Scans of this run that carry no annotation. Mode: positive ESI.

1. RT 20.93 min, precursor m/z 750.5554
146.982;149 184.073;999 185.077;215 186.078;55 292.296;30 361.274;91 387.291;54 390.279;39 452.735;29 465.022;29 495.265;217 551.328;309 591.556;29 604.540;50 607.390;242 626.524;60 651.528;30 663.452;65

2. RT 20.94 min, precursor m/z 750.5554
184.034;192 185.046;39 361.282;62 364.308;114 387.265;46 390.344;258 392.303;28 607.378;102 609.588;69 625.602;92 626.504;285 663.443;999 707.548;70 732.473;41

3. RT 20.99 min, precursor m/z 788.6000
125.000;36 184.073;999 185.076;205 186.077;70

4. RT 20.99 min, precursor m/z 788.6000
184.019;999 185.007;200 186.071;48 504.107;42

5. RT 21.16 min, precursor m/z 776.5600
183.993;41 294.249;29 385.197;366 392.208;999 635.440;28 651.455;32 652.528;20 758.442;116

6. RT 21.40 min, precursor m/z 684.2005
147.065;127 149.045;204 207.032;125 221.084;399 223.064;59 225.043;185 239.095;76 266.999;117 281.051;183 285.009;122 299.061;73 324.986;29 341.017;999 355.069;499 359.028;402 400.984;155 429.088;255 475.003;54

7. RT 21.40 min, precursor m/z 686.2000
147.065;216 149.045;337 221.084;657 223.079;191 225.043;257 281.050;211 341.017;970 342.018;532 343.015;999 355.069;571 356.070;289 357.067;589 359.028;390 360.029;195 361.026;431 402.982;192 429.088;230 431.086;471

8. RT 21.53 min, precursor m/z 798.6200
184.019;999 184.999;181 186.025;31

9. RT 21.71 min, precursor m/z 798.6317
184.029;999 185.025;32 738.568;45 768.708;28

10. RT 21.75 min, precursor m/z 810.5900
124.999;32 146.981;939 184.073;999 467.252;50 605.549;451 606.553;85 627.531;713 628.535;134 751.523;263 752.528;53 810.597;114

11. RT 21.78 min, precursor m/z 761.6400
183.994;999 184.993;286 185.999;112 743.559;139

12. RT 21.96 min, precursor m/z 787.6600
184.032;999 185.015;241 186.064;80 768.709;23 769.613;135

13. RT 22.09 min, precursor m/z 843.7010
104.107;41 184.073;999 185.076;165 186.077;103 246.740;26 450.820;24 533.533;22 550.001;22 571.407;27 576.769;23 607.351;25 610.590;44 624.588;21 651.511;25 660.586;47 750.749;25 790.558;23 825.591;30

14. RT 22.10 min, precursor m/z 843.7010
183.982;789 185.097;177 529.589;156 571.360;280 628.591;239 660.505;747 701.811;187 748.549;212 783.874;242 784.644;774 785.500;505 807.591;281 813.952;275 814.753;296 825.563;999 826.591;359 834.337;426 835.188;350

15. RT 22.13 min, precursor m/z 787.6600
183.992;999 185.008;194 185.993;64 768.482;40 769.535;110

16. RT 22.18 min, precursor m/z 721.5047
130.168;25 139.064;24 152.003;29 184.073;999 185.076;121 201.093;30 273.245;22 398.389;23 403.295;50 412.302;98 412.805;48 425.311;111 425.814;52 489.491;27 494.587;24 525.926;22 528.318;31 572.902;33

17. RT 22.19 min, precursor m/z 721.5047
183.969;999 271.103;66 319.223;98 337.305;120 339.218;113 412.483;203 425.286;191 464.833;63 580.523;129 597.476;209 598.552;143 623.408;87 658.550;70 661.375;122 663.241;127 691.739;148 703.474;263 704.543;88

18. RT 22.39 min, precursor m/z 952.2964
237.056;261 311.075;30 607.160;46 681.153;72 902.590;240 903.216;999

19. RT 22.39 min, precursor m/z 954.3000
163.060;47 207.069;36 223.063;35 237.079;999 238.080;255 239.075;192 311.097;51 312.098;21

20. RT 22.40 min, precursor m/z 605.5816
95.085;44 98.984;89 109.101;32 191.900;30 225.219;61 272.298;65 272.916;30 297.343;28 299.258;944 299.691;39 317.374;35 318.025;36 346.333;999 570.546;473

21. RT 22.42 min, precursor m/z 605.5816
299.217;954 300.299;36 345.413;50 346.295;820 569.738;83 570.526;926 587.831;94 588.506;999

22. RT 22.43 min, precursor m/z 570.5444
121.002;64 123.034;69 125.077;49 135.046;127 137.046;68 149.076;96 151.090;48 158.138;51 172.155;35 207.131;49 225.153;475 254.259;282 272.275;999 283.272;27 299.233;373 327.346;32 328.313;170 496.497;77

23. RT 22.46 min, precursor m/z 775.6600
184.018;999 185.002;267 186.004;80 650.633;22 651.545;23 756.693;43 757.612;108

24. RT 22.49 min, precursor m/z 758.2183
147.065;258 149.045;392 184.073;391 207.032;124 221.084;440 225.042;183 239.095;79 266.998;75 281.051;999 299.061;421 326.965;121 341.017;722 344.975;92 355.069;378 359.028;307 415.036;483 429.088;149 475.003;68

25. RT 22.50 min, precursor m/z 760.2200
147.065;165 149.045;252 184.073;999 221.084;237 225.043;94 281.051;397 282.051;160 283.048;170 299.061;176 301.058;89 341.017;244 342.018;129 343.015;185 355.069;114 357.067;104 359.028;103 415.036;122 417.034;151

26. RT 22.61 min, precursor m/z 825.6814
183.975;999 765.524;104 766.491;379 795.714;30 807.523;138

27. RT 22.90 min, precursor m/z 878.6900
183.939;999 184.982;187 185.983;58 591.502;22 819.420;30 860.492;25

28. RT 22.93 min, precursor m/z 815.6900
184.018;999 185.038;283 186.052;83 796.766;25 797.694;177

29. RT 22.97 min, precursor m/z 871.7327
184.102;152 268.008;302 528.405;73 597.268;243 643.514;65 688.458;541 689.329;85 787.499;296 800.488;127 812.390;274 813.548;999 825.542;135 826.609;63 835.744;159 842.657;107 852.578;245 853.700;292 854.674;111

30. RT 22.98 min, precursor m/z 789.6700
184.005;999 184.971;188 185.995;34 770.573;124 771.587;60

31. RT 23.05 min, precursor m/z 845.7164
104.106;85 115.947;72 184.073;999 185.076;116 186.077;64 218.264;67 263.164;64 268.130;112 274.897;66 302.062;65 341.988;64 346.669;98 382.656;64 392.377;73 515.048;73 535.879;73 560.358;63 706.967;69

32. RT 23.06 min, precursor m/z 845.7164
184.114;999 268.219;504 513.492;292 531.251;240 613.724;204 630.651;508 631.717;327 780.833;335 785.063;372 787.748;324 789.366;265 807.238;308 815.659;458 820.479;224 827.497;577 828.663;368 836.190;869 837.071;541

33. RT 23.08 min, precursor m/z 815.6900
184.053;999 185.040;229 186.035;100 797.756;217

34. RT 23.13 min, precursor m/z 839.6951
183.998;999 184.903;21 778.629;35 779.593;165 780.582;146 821.674;201

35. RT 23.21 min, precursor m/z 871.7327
104.107;155 154.145;58 184.073;999 185.077;232 186.077;90 268.129;100 286.700;69 303.207;69 370.764;71 392.184;69 513.942;69 540.377;72 554.765;84 669.288;65 688.616;163 714.276;91 729.110;61

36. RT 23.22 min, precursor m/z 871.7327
184.045;293 268.063;109 493.386;128 599.178;194 688.431;413 787.634;248 791.607;101 811.812;159 812.450;999 813.507;914 825.489;329 826.746;136 835.508;149 836.647;154 837.573;201 852.693;255 853.590;413 854.528;109

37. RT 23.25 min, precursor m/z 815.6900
183.969;999 184.985;265 185.984;98 797.578;174

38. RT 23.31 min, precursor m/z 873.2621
268.032;166 269.065;112 600.435;98 601.593;76 616.480;71 710.462;64 711.372;61 812.660;165 813.509;999 814.547;486 815.533;75 826.499;98 835.641;129 837.483;86 838.525;74 843.413;117 854.668;137 855.671;178

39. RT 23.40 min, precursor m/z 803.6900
184.005;999 184.992;242 186.005;69 784.599;73 785.648;110

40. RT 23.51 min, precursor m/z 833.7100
124.999;22 184.073;999

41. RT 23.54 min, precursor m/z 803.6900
184.028;999 185.015;197 186.035;38 784.682;125 785.668;76

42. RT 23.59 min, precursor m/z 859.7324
184.014;224 385.178;160 386.339;157 474.317;877 475.360;999 585.475;128 676.582;137 781.176;125 799.568;207 800.532;450 801.643;197 823.552;392 824.540;123 827.357;116 829.835;354 830.672;183 841.577;827 842.557;174

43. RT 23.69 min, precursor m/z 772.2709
147.065;205 149.045;348 167.055;31 184.073;56 207.032;300 209.011;40 221.084;999 225.042;419 239.095;194 281.051;416 285.010;21 295.103;201 299.061;186 341.017;23 355.069;87 369.121;82

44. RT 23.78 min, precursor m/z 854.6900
183.952;999 184.879;62 794.512;36 795.497;51

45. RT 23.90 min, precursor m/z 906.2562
147.065;218 149.045;336 184.073;429 207.032;215 221.084;768 225.043;291 239.095;139 266.999;199 281.051;586 285.009;198 299.061;255 326.966;75 341.017;994 355.069;999 359.028;430 400.984;220 415.036;205 429.088;341

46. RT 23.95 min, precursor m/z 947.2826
709.396;179 766.531;117 810.384;119 815.783;134 828.496;82 837.021;86 837.722;95 852.511;158 864.097;87 864.946;141 887.683;204 888.471;353 889.638;689 897.678;345 911.709;999 914.701;96 928.754;166 938.575;139

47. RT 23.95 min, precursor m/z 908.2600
147.065;270 149.044;543 184.073;327 207.032;247 221.084;999 225.043;372 281.051;641 285.009;256 299.062;298 341.017;870 342.018;400 343.015;471 355.069;810 356.070;385 357.067;611 359.028;346 361.025;250 429.087;236

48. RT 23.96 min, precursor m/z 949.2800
250.141;260 792.828;315 809.383;203 835.108;301 835.722;217 837.709;893 838.786;409 863.805;657 868.810;207 890.352;691 891.150;241 891.875;202 899.635;712 911.607;521 912.621;412 913.593;653 930.520;306 931.762;999

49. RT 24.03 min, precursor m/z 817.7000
184.015;999 185.020;253 186.007;93 799.613;190

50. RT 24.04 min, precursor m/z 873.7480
521.096;119 574.444;90 593.314;154 594.330;109 599.464;198 600.396;116 631.682;85 633.164;128 635.512;111 669.755;87 813.828;154 814.766;200 815.617;310 837.976;367 844.349;117 854.442;136 855.748;999 856.710;123

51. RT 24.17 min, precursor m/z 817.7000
184.015;999 185.002;244 186.006;87 799.613;202

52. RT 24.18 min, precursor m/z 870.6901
184.008;999 502.283;20 608.530;35 632.577;110 650.551;69 794.653;709 810.643;31 812.530;346 824.536;28

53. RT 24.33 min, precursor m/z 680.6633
295.240;58 297.335;51 313.264;95 357.356;45 377.109;43 383.452;51 422.404;122 491.385;51 541.098;69 582.479;69 604.618;498 620.551;130 621.437;66 622.631;753 623.902;80 638.536;43 662.630;999 663.458;88

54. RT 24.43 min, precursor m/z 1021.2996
844.849;167 851.740;430 852.749;156 875.511;126 878.797;276 879.802;286 936.629;755 939.867;135 958.532;188 961.065;236 961.982;226 962.770;323 963.645;999 983.666;161 984.877;419 985.624;875 989.607;136 1002.752;254

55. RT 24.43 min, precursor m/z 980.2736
147.065;309 149.045;492 207.032;273 221.084;896 225.043;341 239.095;178 266.999;190 281.051;999 285.010;197 299.061;427 326.966;130 341.017;979 344.976;83 355.069;723 359.028;401 400.984;149 415.036;360 429.088;209

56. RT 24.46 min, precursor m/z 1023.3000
341.036;86 826.698;210 841.002;285 853.590;203 877.834;137 878.782;528 898.886;434 904.665;222 938.829;492 960.304;368 963.689;498 970.551;235 973.577;177 976.572;440 985.507;627 987.677;959 997.604;484 1005.912;999

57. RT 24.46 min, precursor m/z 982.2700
147.065;322 149.045;639 207.032;234 221.084;940 225.042;319 281.051;999 282.051;286 283.048;223 285.008;185 299.061;405 341.017;873 342.019;260 343.016;224 355.070;565 356.071;207 357.068;277 359.028;270 415.035;262

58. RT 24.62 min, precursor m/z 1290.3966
811.711;185 903.871;160 994.531;187 1035.043;160 1080.749;200 1099.412;218 1136.734;162 1148.094;222 1175.379;235 1186.978;315 1206.488;882 1214.553;172 1231.739;218 1232.628;171 1233.484;489 1240.799;178 1272.944;999 1273.710;425

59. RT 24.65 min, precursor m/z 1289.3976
664.006;125 723.590;137 778.237;166 867.709;246 904.977;640 998.544;226 1154.610;129 1157.612;248 1205.632;354 1230.768;263 1231.934;649 1233.246;409 1238.711;142 1239.759;125 1242.784;194 1244.832;245 1271.806;999 1272.806;346

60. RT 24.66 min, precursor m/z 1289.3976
283.355;617 811.842;185 859.471;297 908.534;284 987.008;191 1118.818;286 1144.434;271 1170.782;219 1173.904;233 1204.278;205 1206.522;179 1229.850;303 1231.696;573 1234.860;194 1240.625;258 1269.812;166 1270.831;999 1272.136;632

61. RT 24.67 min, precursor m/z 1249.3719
977.912;29 979.198;80 1199.980;91 1201.246;999 1217.222;54 1232.837;27

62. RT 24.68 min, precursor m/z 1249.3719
311.075;36 977.336;31 978.175;83 1128.088;43 1164.710;24 1199.467;206 1200.190;999 1216.009;26 1231.771;33

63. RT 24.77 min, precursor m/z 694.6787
177.042;48 309.147;413 311.230;351 395.292;51 440.850;51 442.201;45 450.253;52 551.995;54 570.574;53 618.533;308 634.680;131 635.786;163 636.558;458 648.213;43 658.508;142 659.559;98 676.517;999 677.472;379

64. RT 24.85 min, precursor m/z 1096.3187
277.142;169 347.153;237 465.464;176 828.599;197 921.563;228 922.928;317 963.616;269 1007.677;262 1012.585;296 1036.019;306 1037.648;965 1039.505;331 1043.921;192 1061.766;266 1066.203;171 1076.848;317 1078.644;993 1079.666;999

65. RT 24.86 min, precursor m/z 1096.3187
301.083;146 465.358;312 785.659;152 786.506;314 814.493;999 869.021;202 980.629;243 1011.685;370 1014.647;178 1036.074;324 1036.877;574 1037.901;463 1045.971;156 1050.525;220 1075.891;238 1076.947;259 1077.715;499 1078.609;375

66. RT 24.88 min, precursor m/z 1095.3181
402.297;180 430.448;239 437.313;196 465.518;259 731.696;181 750.675;295 785.542;666 786.441;233 813.514;449 858.030;230 950.615;365 1010.684;372 1035.674;600 1036.715;180 1047.411;286 1048.424;281 1076.062;307 1077.776;999

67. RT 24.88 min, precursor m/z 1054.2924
147.065;341 149.045;574 207.032;261 221.084;967 225.042;363 239.094;187 266.999;273 281.051;999 282.051;277 285.009;267 299.061;347 341.017;690 342.017;326 355.069;863 356.069;426 359.029;241 400.984;189 415.035;232

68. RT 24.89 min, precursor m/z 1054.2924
147.065;330 149.045;488 207.032;263 221.084;947 225.043;365 239.095;180 266.999;249 281.051;976 285.009;248 299.061;402 326.965;159 341.017;746 344.976;106 355.069;999 359.028;329 400.984;217 415.036;345 429.088;126

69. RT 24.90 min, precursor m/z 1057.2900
147.065;368 149.044;609 207.031;274 221.084;999 222.084;357 225.042;359 239.094;230 266.999;275 281.051;822 282.051;422 283.048;349 299.061;344 341.018;554 342.017;372 343.015;324 355.069;719 356.069;556 357.067;413

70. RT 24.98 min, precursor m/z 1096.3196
428.295;158 489.024;207 778.289;201 787.578;251 789.710;165 815.232;283 844.480;205 1012.582;281 1030.596;202 1037.582;692 1038.707;372 1039.478;220 1055.490;267 1074.831;252 1076.724;167 1078.590;999 1079.818;832 1080.919;227

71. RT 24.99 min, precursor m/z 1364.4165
649.360;403 657.489;104 731.505;421 753.559;267 777.638;332 1082.709;222 1116.099;120 1203.610;271 1262.961;375 1280.191;553 1303.541;267 1306.987;460 1307.765;475 1315.652;213 1321.550;143 1343.704;588 1346.718;999 1347.829;248

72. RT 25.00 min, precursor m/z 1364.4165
622.259;205 811.845;321 1007.543;181 1064.709;232 1163.149;514 1279.815;392 1290.334;218 1301.748;169 1304.005;536 1306.178;185 1306.984;249 1317.177;175 1320.835;467 1326.467;199 1328.792;328 1346.136;999 1346.967;814 1362.770;668

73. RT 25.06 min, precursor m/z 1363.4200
432.701;130 473.394;118 708.750;111 712.598;113 812.716;331 994.799;201 1110.935;181 1242.952;127 1246.791;169 1302.993;207 1303.743;288 1305.370;217 1306.134;172 1309.967;118 1327.853;129 1328.623;114 1344.835;655 1345.875;999

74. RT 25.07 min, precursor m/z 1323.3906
672.601;499 673.584;823 674.593;525 905.229;24 979.126;36 1051.647;23 1052.406;36 1053.349;83 1260.999;37 1273.780;52 1275.099;999 1275.742;24 1305.885;35 1306.883;41

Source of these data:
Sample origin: Homo sapiens
MS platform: LTQ Velos ETD
Material: blood plasma
Method: LC-MS/MS lipidomics, positive mode
Clinical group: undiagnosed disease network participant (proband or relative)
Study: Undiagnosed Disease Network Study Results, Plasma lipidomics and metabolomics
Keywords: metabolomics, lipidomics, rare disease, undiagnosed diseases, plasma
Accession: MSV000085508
